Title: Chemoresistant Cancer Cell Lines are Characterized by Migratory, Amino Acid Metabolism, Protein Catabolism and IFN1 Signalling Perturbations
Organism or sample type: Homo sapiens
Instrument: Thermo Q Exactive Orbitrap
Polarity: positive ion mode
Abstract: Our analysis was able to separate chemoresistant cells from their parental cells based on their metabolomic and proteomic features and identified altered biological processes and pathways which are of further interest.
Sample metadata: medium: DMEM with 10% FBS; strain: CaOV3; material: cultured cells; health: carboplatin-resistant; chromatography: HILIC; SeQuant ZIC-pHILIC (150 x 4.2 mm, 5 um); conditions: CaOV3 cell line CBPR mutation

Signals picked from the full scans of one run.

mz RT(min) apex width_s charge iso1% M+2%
186.1127 11.30 3.0e6 15 - - -
205.1178 11.30 2.5e6 18 - - -
250.0645 11.30 1.6e6 15 - - -
144.9596 11.30 1.2e6 10 - - -
146.0602 11.31 4.2e6 16 - - -
118.0653 11.31 4.1e6 15 - - -
224.1282 11.31 3.6e6 50 - - -
159.0918 11.31 3.5e6 17 1 15 -
200.1047 11.31 3.4e6 16 - - -
236.9168 11.31 3.3e6 44 - - -
439.0074 11.31 2.0e6 18 - - -
123.0554 11.31 1.9e6 56 - - -
416.1849 11.31 1.8e6 15 - - -
191.0553 11.31 9.8e5 8 - - -
415.7766 11.33 4.8e6 60 1 12 -
132.0810 11.33 2.3e6 14 - - -
130.0652 11.33 1.4e6 19 - - -
95.0606 11.33 1.0e6 57 - - -
310.0439 11.33 1.0e6 17 - - -
327.8469 11.33 9.3e5 39 - - -
276.1958 11.33 9.3e5 7 - - -
355.0254 11.34 3.5e6 17 1 18 -
144.9940 11.34 1.7e6 34 - - -
144.0657 11.34 8.7e5 18 - - -
409.1870 11.36 1.6e6 12 1 37 -
460.9900 11.36 1.5e6 14 - - -
522.9900 11.36 1.2e6 13 - - -
117.0574 11.36 1.2e6 14 - - -
170.0603 11.37 1.2e6 18 - - -
143.0731 11.37 1.2e6 15 - - -
205.1289 11.37 9.4e5 14 - - -
144.0810 11.39 3.2e6 17 1 17 -
217.1249 11.39 1.3e6 11 - - -
395.0174 11.39 8.9e5 12 - - -
271.0429 11.40 3.5e6 16 - - -
308.0458 11.40 2.0e6 19 - - -
417.0255 11.40 1.9e6 18 - - -
168.0657 11.42 3.4e6 24 - - -
86.0965 11.42 1.8e6 15 - - -
283.8184 11.42 1.8e6 27 - - -
144.9667 11.42 1.3e6 14 - - -
668.9723 11.42 1.3e6 18 - - -
145.0046 11.42 1.3e6 14 - - -
192.8877 11.43 3.9e6 63 - - -
144.9704 11.43 1.8e6 70 - - -
186.0763 11.45 2.5e6 16 - - -
328.8420 11.45 1.7e6 64 - - -
184.0723 11.45 1.5e6 34 - - -
144.9981 11.45 1.1e6 27 - - -
106.0865 11.45 1.0e6 34 - - -
195.1348 11.46 2.4e6 15 - - -
175.0714 11.46 9.5e5 15 - - -
158.1177 11.46 8.7e5 33 - - -
144.9729 11.48 1.5e6 42 - - -
173.1367 11.48 1.0e6 13 - - -
238.9147 11.49 1.0e6 29 - - -
227.1140 11.51 1.6e6 23 - - -
323.8504 11.51 1.3e6 45 - - -
246.0950 11.52 2.3e6 14 - - -
224.1131 11.52 2.1e6 15 - - -
156.0771 11.52 2.1e6 47 - - -
281.8207 11.52 1.5e6 26 - - -
196.8846 11.52 9.0e5 34 - - -
194.8859 11.54 3.6e6 67 - - -
370.0128 11.55 1.0e6 30 - - -
144.9629 11.55 1.0e6 5 - - -
203.1393 11.57 4.5e6 22 1 12 -
362.2414 11.58 2.9e6 29 - - -
194.1178 11.58 2.7e6 49 - - -
464.3349 11.58 1.1e6 8 - - -
416.1600 11.60 1.1e6 15 - - -
156.9850 11.61 1.5e6 83 - - -
119.0163 11.63 2.5e6 9 - - -
950.9320 11.64 1.8e6 11 - - -
128.9636 11.69 1.1e6 21 - - -
270.1355 11.70 1.8e6 11 - - -
275.0907 11.73 3.2e6 9 1 15 -
128.9404 11.73 1.2e6 15 - - -
157.0610 11.75 1.4e6 17 - - -
274.0945 11.75 1.1e6 10 - - -
170.0802 11.76 1.0e6 15 - - -
380.1351 11.79 1.0e6 25 - - -
175.1192 11.79 9.3e5 52 - - -
144.9620 11.81 1.5e6 5 - - -
144.1021 11.81 1.2e6 13 - - -
173.0422 11.82 3.8e6 23 - - -
129.0548 11.82 3.4e6 21 - - -
147.0652 11.82 3.0e6 27 - - -
276.1443 11.82 2.6e6 39 1 17 -
187.1079 11.82 1.5e6 14 - - -
530.9039 11.82 1.5e6 31 - - -
154.9469 11.82 1.1e6 16 - - -
884.8689 11.84 1.1e6 24 - - -
152.9485 11.85 1.8e6 22 - - -
254.0070 11.85 1.4e6 30 - - -
465.0328 11.85 1.4e6 24 - - -
968.8512 11.85 1.1e6 25 - - -
267.0588 11.87 3.0e6 12 - - -
800.8839 11.87 2.4e6 28 1 25 -
508.9223 11.87 2.3e6 25 - - -
278.1236 11.87 9.6e5 14 - - -
486.9403 11.88 3.6e6 26 1 19 -
236.0724 11.88 3.0e6 26 - - -
738.8857 11.88 1.9e6 22 - - -
128.9437 11.88 1.3e6 37 - - -
632.9236 11.90 4.9e6 24 - - -
822.8676 11.90 2.4e6 20 - - -
402.1172 11.90 2.4e6 21 - - -
570.9967 11.90 2.1e6 20 - - -
906.8486 11.90 1.2e6 13 - - -
424.9394 11.91 4.6e6 28 1 15 -
403.0325 11.91 3.8e6 21 - - -
256.0592 11.91 1.4e6 14 - - -
128.9715 11.91 1.2e6 11 - - -
362.7429 11.91 1.2e6 14 - - -
145.0019 11.91 1.1e6 16 - - -
232.0556 11.93 2.0e6 27 - - -
738.9600 11.93 2.0e6 17 - - -
273.0408 11.93 1.5e6 15 - - -
465.9613 11.93 8.9e5 28 - - -
716.9040 11.94 4.7e6 21 1 13 -
654.9820 11.94 2.0e6 17 1 27 -
508.9975 11.94 1.2e6 18 - - -
217.0685 11.94 1.1e6 23 - - -
332.1455 11.94 1.0e6 16 - - -
549.0914 11.94 1.0e6 11 - - -
171.0959 11.96 4.5e6 14 1 10 -
570.9268 11.96 2.6e6 23 - - -
124.0871 11.96 2.5e6 23 - - -
275.0115 11.96 1.9e6 26 - - -
143.0817 11.96 1.6e6 12 - - -
192.0327 11.97 3.6e6 24 - - -
214.0145 11.97 2.7e6 27 - - -
487.0152 11.97 2.6e6 24 - - -
464.9319 11.97 1.3e6 25 - - -
654.9048 11.99 2.8e6 24 - - -
443.0256 11.99 1.1e6 23 - - -
118.1180 11.99 1.1e6 10 - - -
592.8297 12.00 8.7e5 36 - - -
156.1020 12.02 1.9e6 16 - - -
331.0938 12.02 1.0e6 11 - - -
118.0723 12.04 4.3e6 9 - - -
520.0370 12.04 2.4e6 11 - - -
855.9622 12.04 1.1e6 10 - - -
626.0003 12.04 1.1e6 8 - - -
352.0718 12.05 2.9e6 10 - - -
458.0359 12.05 2.2e6 11 - - -
392.0645 12.05 2.0e6 10 - - -
344.2544 12.05 1.7e6 13 - - -
212.0872 12.05 1.1e6 8 - - -
564.0006 12.05 9.9e5 9 - - -
118.0696 12.07 5.4e6 5 - - -
118.1011 12.07 4.9e6 13 - - -
436.0544 12.07 2.7e6 10 - - -
604.0214 12.07 2.1e6 11 - - -
414.0718 12.07 1.6e6 7 - - -
771.9806 12.07 1.5e6 11 - - -
542.0189 12.07 1.1e6 14 - - -
118.1046 12.08 2.6e6 9 - - -
688.0016 12.08 1.8e6 11 - - -
86.0965 12.08 9.0e5 26 - - -
245.1498 12.08 8.7e5 19 - - -
330.0149 12.10 3.5e6 13 - - -
221.0348 12.10 2.3e6 16 - - -
223.0328 12.10 1.2e6 14 - - -
341.1034 12.10 1.1e6 11 - - -
709.9800 12.10 1.1e6 8 - - -
479.9424 12.11 4.0e6 16 - - -
637.0403 12.11 3.2e6 11 - - -
159.1130 12.11 3.0e6 16 - - -
833.9090 12.11 2.7e6 16 1 25 -
491.0577 12.11 2.4e6 9 - - -
553.0610 12.11 2.0e6 9 - - -
721.0220 12.11 1.7e6 11 - - -
805.0032 12.11 1.6e6 13 - - -
318.0610 12.11 1.5e6 6 - - -
385.0935 12.11 1.1e6 9 - - -
575.0400 12.11 9.8e5 8 - - -
413.9711 12.13 4.0e6 15 - - -
407.0754 12.13 3.4e6 8 - - -
301.1112 12.13 3.3e6 11 - - -
140.0683 12.13 2.2e6 14 - - -
352.1714 12.13 1.7e6 12 - - -
447.0678 12.13 1.7e6 12 - - -
519.9316 12.13 1.4e6 14 - - -
513.0399 12.13 1.3e6 8 - - -
469.0762 12.13 1.3e6 8 - - -
585.9075 12.13 1.2e6 15 - - -
910.9664 12.13 1.1e6 8 - - -
497.9799 12.14 5.2e6 14 - - -
119.0837 12.14 4.4e6 13 - - -
189.1237 12.14 3.0e6 14 - - -
457.9616 12.14 2.5e6 13 - - -
541.9440 12.14 2.1e6 17 - - -
296.0793 12.14 1.4e6 10 - - -
718.9246 12.14 1.2e6 14 - - -
246.0325 12.14 9.6e5 13 - - -
603.9444 12.16 4.1e6 15 1 18 -
118.0510 12.16 3.1e6 6 - - -
413.9973 12.16 2.9e6 14 - - -
242.1152 12.16 2.4e6 14 - - -
209.0174 12.16 1.9e6 14 - - -
133.0609 12.16 1.4e6 13 - - -
117.4405 12.16 1.2e6 11 - - -
826.9847 12.16 1.1e6 11 - - -
118.7373 12.16 1.1e6 10 - - -
659.0211 12.16 9.9e5 13 - - -
155.0429 12.16 9.7e5 13 - - -
436.9823 12.16 9.6e5 15 - - -
704.4722 12.16 9.0e5 8 - - -
127.0504 12.17 5.5e6 14 - - -
665.9443 12.17 4.2e6 16 1 17 -
207.0192 12.17 4.0e6 16 - - -
687.9242 12.17 3.8e6 14 - - -
519.9661 12.17 3.1e6 14 - - -
329.1741 12.17 2.7e6 14 - - -
241.1547 12.17 2.1e6 22 - - -
676.9336 12.17 1.3e6 13 - - -
634.9430 12.17 1.3e6 8 - - -
607.4045 12.17 1.3e6 10 - - -
743.0033 12.17 1.0e6 13 - - -
749.9261 12.19 4.0e6 16 - - -
771.9074 12.19 3.0e6 16 - - -
182.0483 12.19 2.5e6 11 - - -
709.9063 12.19 1.5e6 14 - - -
733.3780 12.19 1.5e6 10 - - -
793.8884 12.19 1.4e6 10 - - -
775.3678 12.19 1.3e6 9 - - -
660.3848 12.19 1.1e6 4 - - -
1023.8534 12.19 1.0e6 7 - - -
939.8718 12.20 2.2e6 8 - - -
917.8896 12.20 1.5e6 22 - - -
128.9384 12.20 1.2e6 14 - - -
855.8897 12.22 2.9e6 14 - - -
128.9431 12.22 1.7e6 24 - - -
1001.8704 12.22 1.4e6 13 - - -
625.9249 12.22 1.3e6 14 - - -
1191.8152 12.22 1.2e6 8 - - -
649.3949 12.22 1.2e6 15 - - -
817.3592 12.22 9.3e5 13 - - -
1169.8380 12.22 8.7e5 10 - - -
1085.8517 12.23 1.5e6 14 - - -
691.3855 12.23 1.4e6 12 - - -
203.0535 12.23 1.0e6 11 - - -
131.0816 12.25 1.5e6 16 - - -
128.9731 12.25 1.2e6 11 - - -
173.1369 12.25 9.2e5 14 - - -
144.9940 12.26 1.4e6 9 - - -
256.0590 12.26 1.1e6 12 - - -
702.3765 12.28 1.1e6 11 - - -
144.9597 12.28 1.1e6 9 - - -
144.9731 12.29 1.3e6 7 - - -
145.0024 12.29 1.1e6 8 - - -
612.8706 12.31 1.1e6 9 - - -
957.7803 12.31 9.8e5 5 - - -
346.9317 12.31 9.7e5 21 - - -
116.0854 12.32 5.1e6 5 - - -
229.1548 12.32 3.3e6 20 - - -
1158.7188 12.32 1.0e6 7 - - -
116.0540 12.35 4.7e6 8 - - -
116.0367 12.37 3.6e6 7 - - -
160.0345 12.37 2.7e6 12 - - -
128.9135 12.37 9.6e5 12 - - -
116.7053 12.37 9.1e5 5 - - -
160.0970 12.38 4.6e6 19 - - -
325.8488 12.38 1.6e6 13 - - -
116.0916 12.38 1.4e6 5 - - -
641.9448 12.38 1.1e6 14 - - -
220.0225 12.38 9.8e5 18 - - -
207.0016 12.38 9.5e5 16 - - -
371.9629 12.40 4.3e6 13 - - -
305.9912 12.40 4.1e6 11 - - -
116.1021 12.40 3.9e6 8 - - -
831.8915 12.40 2.7e6 10 - - -
663.9282 12.40 2.6e6 14 - - -
433.9637 12.40 2.5e6 14 - - -
128.9614 12.40 1.7e6 29 - - -
648.3888 12.40 1.6e6 7 - - -
464.3353 12.40 1.4e6 31 - - -
517.9477 12.40 1.3e6 14 - - -
115.4401 12.40 1.2e6 11 - - -
116.7068 12.40 1.2e6 5 - - -
318.8806 12.40 1.0e6 20 - - -
606.3970 12.40 1.0e6 7 - - -
128.9920 12.40 9.5e5 25 - - -
579.9463 12.41 4.1e6 15 - - -
495.9642 12.41 3.2e6 12 - - -
349.9809 12.41 3.1e6 14 - - -
307.9517 12.41 1.4e6 14 - - -
157.0974 12.41 1.3e6 18 - - -
455.9454 12.41 1.2e6 12 - - -
539.9283 12.41 1.1e6 15 - - -
117.0682 12.43 4.9e6 14 - - -
221.0172 12.43 4.8e6 16 1 11 -
231.1341 12.43 3.2e6 10 - - -
327.1584 12.43 2.6e6 10 - - -
327.9993 12.43 2.6e6 12 - - -
557.9643 12.43 2.4e6 10 - - -
411.7803 12.43 2.3e6 33 - - -
342.2390 12.43 2.0e6 11 - - -
309.9499 12.43 1.5e6 16 - - -
411.9813 12.43 1.3e6 15 - - -
853.8717 12.43 1.2e6 14 - - -
774.3590 12.43 1.1e6 14 - - -
601.9284 12.44 2.2e6 14 - - -
477.9275 12.44 2.1e6 14 - - -
411.9556 12.44 1.8e6 16 - - -
769.8909 12.44 1.7e6 9 - - -
816.3515 12.44 1.6e6 10 - - -
244.0167 12.44 1.6e6 9 - - -
205.0035 12.46 1.9e6 18 - - -
732.3695 12.46 1.7e6 14 - - -
685.9089 12.46 1.5e6 12 - - -
915.8748 12.46 1.3e6 17 - - -
116.0386 12.47 3.8e6 11 - - -
403.1470 12.47 2.5e6 21 - - -
747.9080 12.47 2.5e6 13 - - -
690.3777 12.47 1.4e6 9 - - -
415.7767 12.49 2.6e6 38 - - -
344.1339 12.49 2.3e6 26 - - -
685.8289 12.49 1.5e6 30 - - -
590.8563 12.49 1.3e6 15 - - -
809.9102 12.49 1.2e6 13 - - -
352.2534 12.50 2.3e6 43 - - -
128.9696 12.50 1.8e6 13 - - -
145.0015 12.50 1.1e6 13 - - -
718.8338 12.50 1.0e6 17 - - -
827.3415 12.50 9.8e5 7 - - -
374.2366 12.50 8.8e5 11 - - -
362.2414 12.52 4.4e6 24 - - -
328.8422 12.52 1.3e6 15 - - -
1137.7427 12.52 1.2e6 16 - - -
144.9977 12.53 1.1e6 6 - - -
208.1182 12.53 1.0e6 45 - - -
273.0408 12.53 9.7e5 27 - - -
320.9047 12.53 8.8e5 17 - - -
128.9667 12.55 1.5e6 9 - - -
928.7553 12.55 1.1e6 14 - - -
128.9151 12.55 1.1e6 32 - - -
863.8141 12.55 9.5e5 8 - - -
999.7744 12.56 1.1e6 28 - - -
167.1041 12.56 8.8e5 7 - - -
663.8481 12.58 2.9e6 14 - - -
236.9163 12.58 2.8e6 21 - - -
969.7765 12.58 1.3e6 23 - - -
727.8197 12.59 1.6e6 30 - - -
1242.7039 12.59 1.3e6 22 - - -
1063.7489 12.59 1.1e6 12 - - -
116.1018 12.59 9.8e5 9 - - -
1041.7644 12.59 9.6e5 8 - - -
359.9220 12.59 9.1e5 34 - - -
233.1245 12.61 5.0e6 13 - - -
937.7736 12.61 1.5e6 16 - - -
885.2947 12.61 1.3e6 15 - - -
1031.7775 12.61 1.1e6 23 - - -
1221.7254 12.61 1.0e6 20 - - -
1178.7326 12.61 1.0e6 10 - - -
831.8117 12.62 2.8e6 20 - - -
915.7916 12.62 2.4e6 8 - - -
926.7857 12.62 2.4e6 19 - - -
1074.7383 12.62 1.7e6 23 - - -
1053.7593 12.62 1.0e6 16 - - -
95.0606 12.62 9.2e5 33 - - -
404.2329 12.64 1.5e6 15 - - -
147.1150 12.64 1.1e6 11 - - -
86.0966 12.64 9.1e5 14 - - -
318.9196 12.64 9.0e5 41 - - -
162.1016 12.65 4.9e6 14 - - -
192.8878 12.65 3.6e6 36 - - -
163.1099 12.65 3.0e6 19 - - -
842.8020 12.65 2.8e6 19 - - -
144.9941 12.65 1.5e6 41 - - -
957.7839 12.65 1.5e6 24 - - -
1021.7580 12.65 1.4e6 17 - - -
144.9731 12.65 9.6e5 6 - - -
658.7747 12.67 1.1e6 36 - - -
115.0505 12.67 9.7e5 5 - - -
748.3302 12.67 8.7e5 6 - - -
758.8198 12.68 3.5e6 23 - - -
128.9437 12.68 2.1e6 34 - - -
1158.7221 12.68 2.0e6 18 - - -
811.8030 12.68 2.0e6 29 - - -
853.7929 12.68 1.6e6 20 - - -
233.9276 12.68 8.6e5 8 - - -
1189.7205 12.70 1.2e6 5 - - -
947.7956 12.70 1.1e6 37 - - -
128.9909 12.70 9.7e5 19 - - -
844.7726 12.70 9.5e5 12 - - -
162.0942 12.71 2.7e6 12 - - -
895.7848 12.71 1.7e6 29 - - -
162.1353 12.73 3.1e6 13 - - -
162.0571 12.73 1.9e6 17 - - -
133.0608 12.73 1.3e6 17 - - -
807.3654 12.73 1.1e6 10 - - -
155.0427 12.74 2.9e6 13 - - -
162.0860 12.74 2.6e6 5 - - -
765.3737 12.74 1.4e6 20 - - -
891.3467 12.74 1.1e6 8 - - -
681.3926 12.74 1.1e6 19 - - -
605.9393 12.74 1.0e6 23 - - -
